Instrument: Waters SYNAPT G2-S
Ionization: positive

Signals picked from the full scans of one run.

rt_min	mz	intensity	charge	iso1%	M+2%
0.10	318.778	2.3e2	-	-	-
0.12	111.965	7.0e2	-	-	-
0.13	176.978	1.4e2	-	-	-
0.13	157.995	1.0e2	-	-	-
0.15	161.089	2.0e2	-	-	-
0.15	97.957	1.5e2	-	-	-
0.16	259.844	1.3e2	-	-	-
0.16	215.854	1.2e2	-	-	-
0.16	177.119	1.2e2	-	-	-
0.18	97.024	9.9e1	-	-	-
0.18	219.046	9.2e1	-	-	-
0.19	156.956	4.0e2	-	-	-
0.20	191.932	7.9e2	-	-	-
0.20	243.875	2.7e2	-	-	-
0.20	201.882	2.6e2	-	-	-
0.20	192.922	1.4e2	-	-	-
0.20	98.981	1.3e2	-	-	-
0.22	116.971	3.9e2	-	-	-
0.22	149.018	2.3e2	-	-	-
0.22	296.829	1.8e2	-	-	-
0.22	201.854	1.2e2	-	-	-
0.26	234.927	2.1e2	-	-	-
0.26	262.851	2.0e2	-	-	-
0.26	624.108	1.5e2	-	-	-
0.26	209.922	1.4e2	-	-	-
0.28	303.872	1.8e2	-	-	-
0.28	251.897	1.5e2	-	-	-
0.28	87.941	1.2e2	-	-	-
0.28	688.120	1.0e2	-	-	-
0.29	230.859	1.7e2	-	-	-
0.29	371.022	1.6e2	-	-	-
0.29	196.903	1.6e2	-	-	-
0.29	130.003	1.2e2	-	-	-
0.31	114.965	5.2e2	-	-	-
0.31	115.960	2.6e2	-	-	-
0.31	138.964	2.0e2	-	-	-
0.33	177.950	2.3e2	-	-	-
0.33	318.778	2.1e2	-	-	-
0.33	219.926	1.6e2	-	-	-
0.33	114.943	1.6e2	-	-	-
0.33	109.964	1.1e2	-	-	-
0.34	182.957	1.7e2	-	-	-
0.34	197.120	1.7e2	-	-	-
0.36	175.911	2.5e2	-	-	-
0.36	161.005	2.3e2	-	-	-
0.36	184.917	1.4e2	-	-	-
0.36	56.940	1.2e2	-	-	-
0.36	185.885	1.1e2	-	-	-
0.36	328.864	1.0e2	-	-	-
0.37	278.821	1.1e2	-	-	-
0.39	150.908	2.3e2	-	-	-
0.39	189.927	2.0e2	-	-	-
0.41	124.952	2.5e2	-	-	-
0.41	140.956	2.5e2	-	-	-
0.41	202.886	2.4e2	-	-	-
0.41	597.653	1.8e2	-	-	-
0.41	257.842	1.4e2	-	-	-
0.41	323.817	1.4e2	-	-	-
0.43	275.876	4.0e2	-	-	-
0.43	191.925	2.7e2	-	-	-
0.43	98.968	2.6e2	-	-	-
0.43	247.883	2.1e2	-	-	-
0.43	141.930	1.4e2	-	-	-
0.43	122.055	1.4e2	-	-	-
0.43	348.054	1.4e2	-	-	-
0.47	103.952	1.8e2	-	-	-
0.47	225.877	1.6e2	-	-	-
0.47	239.878	1.4e2	-	-	-
0.47	154.961	1.4e2	-	-	-
0.47	231.881	7.6e1	-	-	-
0.48	171.142	3.2e2	-	-	-
0.48	193.900	3.0e2	-	-	-
0.48	263.855	2.6e2	-	-	-
0.48	138.983	1.8e2	-	-	-
0.48	219.891	1.8e2	-	-	-
0.48	92.962	1.7e2	-	-	-
0.48	117.954	1.6e2	-	-	-
0.48	114.955	1.3e2	-	-	-
0.48	102.951	1.2e2	-	-	-
0.48	125.980	9.7e1	-	-	-
0.50	138.965	3.7e2	-	-	-
0.50	110.958	2.1e2	-	-	-
0.50	101.960	1.7e2	-	-	-
0.50	185.918	1.5e2	-	-	-
0.50	273.883	1.2e2	-	-	-
0.51	156.956	5.2e2	-	-	-
0.51	173.862	3.4e2	-	-	-
0.51	262.845	3.1e2	-	-	-
0.51	260.876	2.6e2	-	-	-
0.51	165.906	2.4e2	-	-	-
0.51	392.801	1.9e2	-	-	-
0.51	118.082	1.9e2	-	-	-
0.51	152.897	1.9e2	-	-	-
0.51	113.936	1.5e2	-	-	-
0.51	115.974	1.3e2	-	-	-
0.51	131.076	1.1e2	-	-	-
0.53	167.911	4.8e2	-	-	-
0.53	143.954	3.1e2	-	-	-
0.53	179.983	1.4e2	-	-	-
0.53	197.897	1.4e2	-	-	-
